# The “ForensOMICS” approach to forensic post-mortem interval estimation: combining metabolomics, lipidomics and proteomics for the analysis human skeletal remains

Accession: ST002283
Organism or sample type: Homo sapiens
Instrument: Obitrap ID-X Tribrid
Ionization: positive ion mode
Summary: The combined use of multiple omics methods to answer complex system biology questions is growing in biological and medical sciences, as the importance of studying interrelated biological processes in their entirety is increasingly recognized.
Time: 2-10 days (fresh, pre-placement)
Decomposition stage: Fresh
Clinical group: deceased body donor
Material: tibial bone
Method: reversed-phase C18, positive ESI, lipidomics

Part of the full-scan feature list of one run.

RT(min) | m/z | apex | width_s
9.29 | 863.718 | 8.1e5 | 9
9.29 | 665.798 | 6.4e5 | 5
9.29 | 602.588 | 6.3e5 | 2
9.29 | 672.491 | 6.2e5 | 3
9.30 | 537.678 | 5.7e5 | 6
9.31 | 754.620 | 1.6e6 | 6
9.31 | 637.116 | 6.8e5 | 7
9.32 | 831.692 | 2.4e6 | 7
9.32 | 576.573 | 1.6e6 | 5
9.32 | 967.723 | 8.3e5 | 7
9.32 | 924.699 | 7.7e5 | 4
9.32 | 539.720 | 7.0e5 | 4
9.32 | 452.360 | 6.2e5 | 8
9.33 | 513.421 | 6.3e5 | 10
9.33 | 584.438 | 5.6e5 | 5
9.33 | 363.312 | 5.3e5 | 8
9.34 | 912.743 | 2.2e6 | 25
9.34 | 992.812 | 1.7e6 | 17
9.34 | 923.640 | 1.5e6 | 7
9.34 | 1053.772 | 1.3e6 | 40
9.34 | 969.738 | 1.2e6 | 18
9.34 | 568.736 | 1.2e6 | 14
9.34 | 636.782 | 1.1e6 | 6
9.34 | 580.431 | 1.1e6 | 11
9.34 | 628.501 | 8.6e5 | 29
9.35 | 901.722 | 2.3e6 | 30
9.35 | 942.741 | 2.1e6 | 11
9.35 | 832.637 | 1.9e6 | 14
9.35 | 1008.844 | 1.7e6 | 15
9.35 | 921.691 | 1.3e6 | 8
9.35 | 684.564 | 1.3e6 | 13
9.35 | 862.715 | 1.3e6 | 15
9.35 | 553.727 | 1.3e6 | 16
9.35 | 775.646 | 1.1e6 | 3
9.35 | 890.747 | 1.1e6 | 7
9.35 | 583.077 | 1.0e6 | 15
9.35 | 950.718 | 1.0e6 | 5
9.35 | 622.442 | 1.0e6 | 4
9.35 | 864.730 | 9.6e5 | 28
9.35 | 892.764 | 9.2e5 | 3
9.35 | 668.597 | 8.8e5 | 4
9.35 | 564.360 | 7.8e5 | 7
9.35 | 1007.833 | 7.5e5 | 22
9.35 | 783.612 | 7.4e5 | 12
9.35 | 643.909 | 7.3e5 | 12
9.35 | 932.140 | 7.3e5 | 5
9.35 | 757.597 | 6.5e5 | 10
9.35 | 771.655 | 6.5e5 | 3
9.35 | 820.015 | 5.5e5 | 4
9.36 | 991.801 | 1.1e6 | 34
9.36 | 888.734 | 1.1e6 | 14
9.36 | 567.029 | 7.8e5 | 14
9.36 | 859.105 | 6.7e5 | 10
9.36 | 538.012 | 6.6e5 | 13
9.37 | 746.564 | 2.0e6 | 20
9.37 | 905.695 | 1.9e6 | 18
9.37 | 790.591 | 1.6e6 | 7
9.37 | 835.686 | 1.5e6 | 14
9.37 | 986.771 | 1.2e6 | 15
9.37 | 909.625 | 1.2e6 | 12
9.37 | 1126.834 | 1.1e6 | 5
9.37 | 856.707 | 1.0e6 | 7
9.37 | 729.595 | 9.8e5 | 9
9.37 | 1000.818 | 9.0e5 | 50
9.37 | 990.182 | 8.7e5 | 15
9.37 | 646.972 | 8.6e5 | 9
9.37 | 946.657 | 8.5e5 | 17
9.37 | 842.028 | 8.5e5 | 7
9.37 | 584.475 | 8.5e5 | 17
9.37 | 811.723 | 8.2e5 | 7
9.37 | 994.755 | 8.0e5 | 14
9.37 | 998.803 | 7.4e5 | 33
9.37 | 523.003 | 6.9e5 | 4
9.38 | 829.654 | 1.5e6 | 11
9.39 | 943.747 | 1.2e6 | 3
9.39 | 884.738 | 1.0e6 | 4
9.39 | 598.087 | 8.1e5 | 19
9.39 | 537.678 | 7.6e5 | 3
9.39 | 524.710 | 6.3e5 | 2
9.39 | 682.599 | 5.5e5 | 3
9.40 | 602.589 | 1.5e6 | 5
9.40 | 971.775 | 1.2e6 | 22
9.40 | 607.765 | 1.1e6 | 16
9.40 | 926.711 | 9.7e5 | 10
9.40 | 755.624 | 6.7e5 | 4
9.40 | 612.763 | 6.2e5 | 5
9.41 | 745.593 | 8.3e5 | 12
9.41 | 756.634 | 6.4e5 | 5
9.41 | 830.655 | 6.3e5 | 4
9.41 | 519.713 | 5.4e5 | 3
9.42 | 943.721 | 8.1e5 | 3
9.43 | 982.826 | 2.0e6 | 12
9.43 | 810.716 | 1.4e6 | 12
9.43 | 960.752 | 1.4e6 | 14
9.43 | 988.782 | 1.2e6 | 8
9.43 | 1006.830 | 1.1e6 | 18
9.43 | 985.770 | 1.0e6 | 13
9.43 | 787.645 | 8.8e5 | 10
9.43 | 785.627 | 5.5e5 | 4
9.44 | 813.660 | 1.1e6 | 20
9.44 | 819.513 | 1.0e6 | 27
9.44 | 665.923 | 8.6e5 | 9
9.44 | 959.755 | 7.8e5 | 14
9.44 | 957.795 | 7.3e5 | 7
9.44 | 888.615 | 6.1e5 | 6
9.44 | 747.569 | 5.6e5 | 13
9.44 | 893.767 | 5.5e5 | 7
9.45 | 837.737 | 1.7e6 | 10
9.45 | 568.402 | 1.2e6 | 37
9.46 | 519.044 | 1.6e6 | 4
9.46 | 926.746 | 1.6e6 | 12
9.46 | 775.645 | 1.1e6 | 3
9.46 | 616.961 | 1.1e6 | 13
9.46 | 665.799 | 1.0e6 | 11
9.46 | 439.384 | 7.7e5 | 7
9.46 | 493.391 | 6.5e5 | 10
9.47 | 773.666 | 1.2e6 | 8
9.47 | 596.380 | 5.4e5 | 4
9.48 | 651.458 | 1.3e6 | 16
9.48 | 643.909 | 7.6e5 | 5
9.48 | 508.327 | 7.3e5 | 5
9.48 | 612.428 | 7.3e5 | 10
9.49 | 810.682 | 2.2e6 | 5
9.49 | 832.242 | 9.3e5 | 4
9.49 | 989.679 | 7.0e5 | 6
9.49 | 784.664 | 6.3e5 | 7
9.50 | 989.784 | 6.0e5 | 5
9.51 | 812.693 | 5.4e5 | 6
9.51 | 654.568 | 1.2e6 | 5
9.51 | 912.787 | 1.1e6 | 13
9.51 | 910.126 | 1.1e6 | 33
9.51 | 838.712 | 9.9e5 | 15
9.51 | 774.670 | 8.6e5 | 9
9.51 | 757.038 | 7.5e5 | 29
9.51 | 601.472 | 6.9e5 | 10
9.51 | 627.103 | 6.9e5 | 6
9.51 | 776.574 | 6.4e5 | 10
9.51 | 845.721 | 6.0e5 | 6
9.51 | 755.660 | 6.0e5 | 7
9.52 | 799.683 | 2.4e6 | 16
9.52 | 839.675 | 1.4e6 | 17
9.52 | 594.948 | 7.7e5 | 45
9.52 | 567.363 | 7.5e5 | 13
9.52 | 506.394 | 6.8e5 | 5
9.52 | 770.652 | 6.4e5 | 5
9.52 | 833.243 | 6.3e5 | 4
9.52 | 926.710 | 6.2e5 | 4
9.53 | 901.712 | 8.5e5 | 3
9.53 | 680.808 | 7.0e5 | 9
9.53 | 496.386 | 6.9e5 | 18
9.53 | 628.465 | 6.4e5 | 5
9.53 | 564.360 | 5.5e5 | 7
9.54 | 970.774 | 1.8e6 | 26
9.54 | 974.751 | 1.7e6 | 5
9.54 | 643.910 | 5.4e5 | 7
9.56 | 538.012 | 9.0e5 | 5
9.56 | 648.630 | 6.9e5 | 4
9.57 | 943.758 | 1.4e6 | 16
9.57 | 523.337 | 6.0e5 | 3
9.57 | 493.987 | 5.8e5 | 7
9.57 | 932.138 | 5.8e5 | 7
9.58 | 882.689 | 1.6e6 | 15
9.58 | 908.704 | 1.5e6 | 14
9.59 | 969.773 | 1.9e6 | 14
9.59 | 634.615 | 1.5e6 | 4
9.59 | 680.584 | 1.2e6 | 8
9.59 | 593.599 | 8.3e5 | 5
9.59 | 881.118 | 7.3e5 | 3
9.59 | 820.014 | 5.8e5 | 7
9.59 | 803.701 | 5.7e5 | 3
9.59 | 811.643 | 5.5e5 | 15
9.60 | 865.689 | 1.1e6 | 18
9.60 | 841.717 | 1.1e6 | 4
9.60 | 563.739 | 1.1e6 | 8
9.60 | 864.759 | 6.7e5 | 10
9.60 | 442.339 | 6.2e5 | 14
9.62 | 942.794 | 8.2e5 | 17
9.62 | 552.354 | 1.1e6 | 8
9.62 | 508.327 | 9.5e5 | 14
9.62 | 506.394 | 6.3e5 | 12
9.63 | 913.747 | 1.9e6 | 13
9.63 | 789.662 | 1.0e6 | 15
9.63 | 524.710 | 7.8e5 | 28
9.64 | 756.672 | 9.8e5 | 4
9.64 | 608.599 | 8.7e5 | 5
9.64 | 1098.800 | 6.1e5 | 4
9.65 | 789.616 | 9.7e5 | 27
9.65 | 866.743 | 9.3e5 | 16
9.65 | 819.512 | 7.8e5 | 11
9.66 | 1018.866 | 9.5e5 | 13
9.66 | 969.819 | 7.3e5 | 15
9.66 | 995.791 | 6.5e5 | 11
9.67 | 959.811 | 2.3e6 | 17
9.67 | 990.835 | 2.3e6 | 13
9.67 | 935.732 | 2.2e6 | 27
9.67 | 782.687 | 2.1e6 | 11
9.67 | 539.051 | 1.7e6 | 5
9.67 | 796.667 | 1.7e6 | 7
9.67 | 524.376 | 1.2e6 | 8
9.67 | 836.697 | 1.1e6 | 9
9.67 | 914.748 | 9.6e5 | 8
9.67 | 540.412 | 8.5e5 | 24
9.67 | 584.438 | 8.0e5 | 15
9.67 | 627.103 | 7.9e5 | 9
9.67 | 509.700 | 7.3e5 | 18
9.67 | 666.468 | 5.8e5 | 6
9.68 | 838.714 | 2.0e6 | 4
9.68 | 864.729 | 1.5e6 | 12
9.68 | 891.705 | 8.4e5 | 15
9.68 | 504.703 | 6.5e5 | 6
9.68 | 1001.821 | 6.2e5 | 16
9.68 | 989.679 | 5.8e5 | 4
9.69 | 933.714 | 1.0e6 | 15
9.70 | 612.428 | 8.0e5 | 14
9.70 | 801.661 | 6.0e5 | 6
9.70 | 548.729 | 2.0e6 | 17
9.70 | 1007.832 | 5.9e5 | 4
9.70 | 954.746 | 5.6e5 | 13
9.70 | 773.275 | 5.4e5 | 2
9.71 | 844.704 | 1.4e6 | 12
9.71 | 980.848 | 8.4e5 | 12
9.71 | 865.734 | 7.5e5 | 13
9.72 | 968.812 | 1.7e6 | 16
9.72 | 817.644 | 1.2e6 | 11
9.72 | 873.751 | 1.1e6 | 11
9.72 | 924.643 | 7.9e5 | 20
9.72 | 538.012 | 7.9e5 | 5
9.72 | 757.037 | 7.2e5 | 16
9.72 | 801.063 | 7.0e5 | 8
9.72 | 552.688 | 6.1e5 | 12
9.72 | 572.935 | 5.9e5 | 5
9.72 | 646.972 | 5.6e5 | 6
9.72 | 583.746 | 5.3e5 | 9
9.73 | 758.667 | 1.1e6 | 6
9.73 | 934.719 | 7.9e5 | 11
9.73 | 601.472 | 6.3e5 | 10
9.74 | 891.749 | 1.2e6 | 9
9.74 | 554.061 | 1.2e6 | 24
9.74 | 700.558 | 1.1e6 | 12
9.74 | 893.765 | 9.1e5 | 18
9.74 | 624.958 | 9.0e5 | 8
9.74 | 946.656 | 9.0e5 | 10
9.74 | 967.666 | 8.8e5 | 3
9.74 | 759.671 | 8.4e5 | 5
9.74 | 900.773 | 8.1e5 | 36
9.74 | 519.713 | 6.8e5 | 8
9.74 | 786.699 | 6.3e5 | 4
9.74 | 685.567 | 5.6e5 | 5
9.74 | 439.384 | 5.4e5 | 10
9.75 | 621.896 | 5.9e5 | 3
9.76 | 523.002 | 1.3e6 | 6
9.76 | 881.118 | 5.5e5 | 8
9.77 | 724.626 | 1.8e6 | 6
9.77 | 964.780 | 1.8e6 | 18
9.77 | 899.771 | 1.7e6 | 14
9.77 | 892.761 | 1.6e6 | 17
9.77 | 369.353 | 1.3e6 | 11
9.77 | 696.594 | 1.1e6 | 6
9.77 | 839.717 | 1.0e6 | 10
9.77 | 831.670 | 1.0e6 | 9
9.77 | 552.353 | 9.7e5 | 27
9.77 | 645.545 | 9.5e5 | 5
9.77 | 605.551 | 9.3e5 | 4
9.77 | 679.567 | 8.7e5 | 8
9.77 | 931.638 | 8.5e5 | 17
9.77 | 925.710 | 7.9e5 | 6
9.77 | 856.752 | 7.9e5 | 11
9.77 | 628.465 | 6.3e5 | 37
9.77 | 804.673 | 6.2e5 | 5
9.77 | 863.538 | 5.9e5 | 8
9.78 | 966.796 | 2.2e6 | 11
9.78 | 890.745 | 1.5e6 | 11
9.78 | 837.659 | 1.2e6 | 9
9.78 | 666.605 | 9.7e5 | 6
9.80 | 918.777 | 1.6e6 | 14
9.80 | 641.592 | 1.2e6 | 5
9.81 | 913.748 | 1.4e6 | 5
9.82 | 549.063 | 1.2e6 | 10
9.82 | 598.087 | 1.0e6 | 6
9.82 | 537.678 | 9.3e5 | 5
9.82 | 916.760 | 7.3e5 | 12
9.82 | 994.828 | 6.3e5 | 12
9.82 | 990.791 | 5.6e5 | 6
9.82 | 942.740 | 5.4e5 | 5
9.83 | 815.676 | 1.9e6 | 8
9.84 | 703.566 | 7.3e5 | 5
9.85 | 577.745 | 1.9e6 | 25
9.85 | 621.896 | 6.2e5 | 10
9.85 | 363.312 | 5.8e5 | 14
9.86 | 817.717 | 2.0e6 | 5
9.86 | 813.701 | 1.0e6 | 5
9.87 | 1011.863 | 2.0e6 | 12
9.87 | 684.615 | 1.7e6 | 5
9.87 | 848.735 | 1.6e6 | 18
9.87 | 1009.746 | 1.4e6 | 13
9.87 | 965.784 | 1.3e6 | 10
9.87 | 863.674 | 1.2e6 | 13
9.87 | 919.780 | 1.1e6 | 16
9.87 | 643.910 | 9.9e5 | 14
9.87 | 582.038 | 9.3e5 | 7
9.87 | 841.525 | 9.2e5 | 15
9.87 | 672.491 | 8.2e5 | 14
9.87 | 680.808 | 8.0e5 | 6
9.87 | 779.050 | 7.1e5 | 25
9.87 | 989.788 | 6.2e5 | 7
9.87 | 663.573 | 6.0e5 | 5
9.87 | 716.554 | 5.5e5 | 4
9.88 | 823.722 | 5.5e5 | 9
9.88 | 509.700 | 5.4e5 | 5
9.90 | 519.379 | 1.3e6 | 21
9.90 | 954.777 | 1.1e6 | 22
9.90 | 906.261 | 9.2e5 | 3
9.90 | 1014.803 | 8.1e5 | 15
9.90 | 583.746 | 6.9e5 | 5
9.90 | 452.360 | 5.5e5 | 5
9.91 | 820.704 | 2.0e6 | 13
9.92 | 913.765 | 1.6e6 | 14
9.92 | 858.686 | 1.1e6 | 6
9.94 | 884.739 | 1.5e6 | 13
9.94 | 644.597 | 1.5e6 | 5
9.94 | 955.774 | 8.1e5 | 11
9.94 | 493.652 | 6.1e5 | 21
9.94 | 990.180 | 5.6e5 | 7
9.95 | 987.785 | 2.3e6 | 11
9.95 | 839.751 | 1.2e6 | 13
9.95 | 830.721 | 1.2e6 | 11
9.95 | 1013.801 | 1.0e6 | 13
9.95 | 967.667 | 9.8e5 | 4
9.95 | 910.126 | 9.7e5 | 12
9.95 | 735.025 | 9.6e5 | 71
9.95 | 554.394 | 8.0e5 | 5
9.95 | 596.379 | 7.2e5 | 4
9.95 | 847.723 | 6.8e5 | 6
9.95 | 612.428 | 6.7e5 | 28
9.95 | 776.574 | 6.2e5 | 23
9.95 | 932.138 | 5.8e5 | 17
9.95 | 749.541 | 5.6e5 | 4
9.96 | 1052.768 | 2.3e6 | 12
9.96 | 1096.795 | 2.1e6 | 13
9.96 | 802.702 | 2.0e6 | 9
9.96 | 1036.876 | 1.2e6 | 10
9.96 | 866.775 | 1.1e6 | 7
9.96 | 710.628 | 9.5e5 | 10
9.96 | 569.071 | 7.9e5 | 4
9.96 | 849.738 | 7.1e5 | 20
9.96 | 863.538 | 6.0e5 | 9
9.96 | 945.775 | 5.9e5 | 10
9.97 | 883.777 | 1.4e6 | 16
9.97 | 941.822 | 1.1e6 | 12
9.98 | 672.527 | 6.9e5 | 12
9.98 | 875.755 | 6.2e5 | 19
9.98 | 840.728 | 6.0e5 | 9
9.98 | 885.551 | 6.0e5 | 4
9.98 | 842.027 | 5.8e5 | 16
10.01 | 709.447 | 1.6e6 | 3
10.01 | 768.673 | 1.3e6 | 6
10.01 | 598.087 | 9.6e5 | 16
10.02 | 940.818 | 1.9e6 | 11
10.02 | 969.847 | 1.2e6 | 15
10.02 | 905.704 | 7.0e5 | 5
10.02 | 783.691 | 6.9e5 | 6
10.02 | 823.723 | 6.7e5 | 9
10.02 | 947.815 | 6.7e5 | 6
10.02 | 513.420 | 6.5e5 | 25
10.02 | 776.490 | 5.6e5 | 5
10.02 | 798.502 | 5.5e5 | 6
10.03 | 538.012 | 6.3e5 | 13
10.03 | 745.589 | 5.8e5 | 9
10.03 | 527.436 | 1.2e6 | 35
10.03 | 637.116 | 1.0e6 | 6
10.03 | 452.396 | 9.1e5 | 105
10.03 | 504.369 | 8.8e5 | 4
10.03 | 736.645 | 8.2e5 | 10
10.03 | 803.705 | 7.4e5 | 9
10.03 | 999.813 | 7.1e5 | 15
10.03 | 581.704 | 6.4e5 | 11
10.03 | 762.662 | 5.6e5 | 6
10.04 | 844.743 | 7.5e5 | 6
10.06 | 782.689 | 1.2e6 | 7
10.06 | 567.363 | 8.3e5 | 5
10.06 | 582.039 | 5.9e5 | 4
10.08 | 809.707 | 2.1e6 | 15
10.08 | 936.736 | 1.9e6 | 13
10.09 | 997.806 | 2.0e6 | 16
10.09 | 989.679 | 7.0e5 | 8
10.10 | 866.746 | 2.1e6 | 10
10.10 | 696.595 | 7.8e5 | 4
10.10 | 840.679 | 7.5e5 | 16
10.10 | 705.516 | 7.1e5 | 5
10.11 | 682.600 | 2.4e6 | 5
10.11 | 734.631 | 1.7e6 | 8
10.11 | 510.035 | 5.3e5 | 2
10.11 | 538.012 | 8.7e5 | 6
10.11 | 621.896 | 6.8e5 | 9
10.11 | 564.360 | 6.2e5 | 36
10.11 | 801.064 | 6.1e5 | 9
10.11 | 886.054 | 5.5e5 | 5
10.12 | 867.750 | 1.5e6 | 9
10.12 | 523.337 | 6.8e5 | 12
10.13 | 858.604 | 2.1e6 | 9
